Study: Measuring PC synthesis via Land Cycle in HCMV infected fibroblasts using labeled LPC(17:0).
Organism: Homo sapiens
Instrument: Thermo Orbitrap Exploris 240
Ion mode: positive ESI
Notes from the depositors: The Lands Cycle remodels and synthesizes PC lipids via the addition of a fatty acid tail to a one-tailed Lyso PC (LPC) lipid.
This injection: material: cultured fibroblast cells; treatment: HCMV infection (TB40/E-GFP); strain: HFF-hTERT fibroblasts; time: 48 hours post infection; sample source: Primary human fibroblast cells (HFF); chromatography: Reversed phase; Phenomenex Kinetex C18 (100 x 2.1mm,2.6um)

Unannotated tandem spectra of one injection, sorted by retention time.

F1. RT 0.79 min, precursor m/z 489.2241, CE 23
'52.989': 81 | '88.978': 82 | '203.082': 317 | '203.150': 90 | '222.216': 91 | '276.177': 74 | '489.225': 999

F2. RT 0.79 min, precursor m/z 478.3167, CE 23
'77.106': 774 | '302.790': 999 | '320.756': 852 | '445.941': 928

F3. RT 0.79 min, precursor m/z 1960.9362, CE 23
'180.555': 197 | '181.802': 178 | '196.061': 207 | '203.085': 999 | '208.499': 179 | '267.002': 172 | '413.376': 197 | '433.400': 216 | '473.031': 175 | '644.412': 201 | '1054.230': 211 | '1399.566': 191 | '1485.196': 243

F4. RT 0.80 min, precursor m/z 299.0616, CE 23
'55.947': 448 | '62.072': 389 | '97.869': 343 | '112.004': 326 | '284.152': 349 | '299.061': 999

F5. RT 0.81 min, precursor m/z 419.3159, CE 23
'64.481': 199 | '121.793': 217 | '134.374': 196 | '203.085': 999 | '286.943': 215 | '358.723': 166

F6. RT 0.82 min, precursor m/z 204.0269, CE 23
'59.009': 130 | '62.058': 131 | '88.978': 147 | '204.027': 999

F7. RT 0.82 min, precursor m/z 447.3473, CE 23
'72.918': 854 | '107.957': 799 | '154.988': 919 | '195.950': 999 | '210.254': 838 | '313.991': 829

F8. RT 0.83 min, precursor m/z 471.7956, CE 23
'81.909': 721 | '111.085': 777 | '152.197': 749 | '226.904': 761 | '232.830': 881 | '262.746': 860 | '366.263': 999

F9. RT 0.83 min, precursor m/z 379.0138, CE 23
'64.877': 921 | '66.123': 790 | '70.122': 812 | '70.595': 836 | '93.345': 914 | '127.085': 910 | '157.510': 824 | '192.286': 917 | '251.659': 999 | '311.220': 893 | '315.814': 821

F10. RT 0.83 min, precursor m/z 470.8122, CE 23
'108.118': 999 | '170.069': 877 | '259.810': 952

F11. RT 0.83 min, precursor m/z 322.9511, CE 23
'60.050': 999 | '87.107': 875 | '116.943': 852 | '160.945': 776 | '295.894': 876

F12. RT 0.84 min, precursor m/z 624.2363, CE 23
'115.146': 729 | '239.095': 999 | '295.104': 897 | '533.875': 851

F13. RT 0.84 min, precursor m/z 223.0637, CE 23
'140.872': 117 | '190.100': 107 | '223.064': 999

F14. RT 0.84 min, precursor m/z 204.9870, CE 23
'88.978': 203 | '106.983': 118 | '126.023': 93 | '148.076': 123 | '179.016': 94 | '204.987': 999

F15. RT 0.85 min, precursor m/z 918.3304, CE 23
'154.039': 997 | '178.029': 985 | '586.238': 999 | '639.976': 980

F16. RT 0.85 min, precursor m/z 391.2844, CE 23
'50.969': 718 | '61.072': 913 | '70.899': 779 | '87.967': 843 | '213.880': 875 | '354.834': 999

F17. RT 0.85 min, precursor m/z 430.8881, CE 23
'58.959': 316 | '67.912': 257 | '69.083': 277 | '149.044': 326 | '151.922': 294 | '163.210': 312 | '164.184': 319 | '181.043': 290 | '189.052': 313 | '204.761': 298 | '327.304': 300 | '357.017': 257 | '361.026': 999 | '385.830': 268 | '428.860': 317 | '429.264': 279

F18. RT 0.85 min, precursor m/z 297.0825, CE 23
'65.001': 940 | '76.943': 885 | '92.959': 999 | '110.909': 875 | '129.956': 858 | '224.890': 921 | '236.878': 947 | '244.102': 986

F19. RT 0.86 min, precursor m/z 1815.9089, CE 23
'182.419': 853 | '300.387': 935 | '1143.416': 999 | '1211.527': 946 | '1665.658': 909 | '1699.012': 934

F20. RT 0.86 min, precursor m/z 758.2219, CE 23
'80.948': 43 | '94.121': 44 | '149.045': 122 | '167.056': 81 | '221.085': 155 | '225.043': 89 | '239.095': 179 | '281.051': 297 | '295.103': 99 | '296.734': 41 | '299.062': 999 | '322.724': 43 | '341.019': 100 | '355.070': 454 | '359.029': 368 | '415.037': 378 | '429.089': 641 | '455.543': 47 | '503.107': 554 | '559.016': 41 | '563.077': 48 | '741.573': 38 | '758.225': 78

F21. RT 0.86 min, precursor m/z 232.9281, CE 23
'88.978': 999 | '143.067': 899 | '148.066': 761 | '180.862': 695

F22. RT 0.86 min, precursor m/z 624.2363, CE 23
'86.250': 999 | '124.772': 873 | '186.385': 987 | '294.181': 923 | '601.290': 927

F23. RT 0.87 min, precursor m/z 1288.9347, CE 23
'137.953': 999 | '146.878': 877 | '151.847': 947 | '269.328': 830 | '484.905': 959 | '588.445': 885 | '1185.311': 922

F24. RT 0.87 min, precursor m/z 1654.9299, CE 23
'173.992': 865 | '185.275': 772 | '298.749': 828 | '421.631': 917 | '493.662': 999 | '593.960': 847 | '756.103': 821 | '768.856': 949 | '1114.135': 821 | '1161.473': 881 | '1174.056': 888 | '1278.581': 827

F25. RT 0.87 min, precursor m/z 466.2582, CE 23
'50.239': 780 | '57.128': 776 | '64.589': 745 | '82.089': 999 | '97.594': 746 | '139.331': 948 | '205.792': 754 | '261.856': 935 | '271.412': 823 | '346.507': 838

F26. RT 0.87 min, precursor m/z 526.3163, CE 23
'169.063': 834 | '307.009': 858 | '381.208': 788 | '392.709': 999

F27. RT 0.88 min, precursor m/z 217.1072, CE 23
'131.910': 184 | '155.071': 312 | '158.876': 156 | '173.082': 175 | '211.203': 159 | '217.107': 999

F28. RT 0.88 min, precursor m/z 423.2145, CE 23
'115.880': 61 | '120.051': 82 | '133.970': 64 | '423.214': 999

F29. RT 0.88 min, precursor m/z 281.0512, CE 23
'62.017': 417 | '178.152': 398 | '204.124': 388 | '223.255': 363 | '232.229': 370 | '256.768': 390 | '257.937': 435 | '277.167': 382 | '281.051': 999

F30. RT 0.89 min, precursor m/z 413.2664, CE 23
'236.122': 185 | '275.130': 184 | '329.915': 194 | '413.267': 999
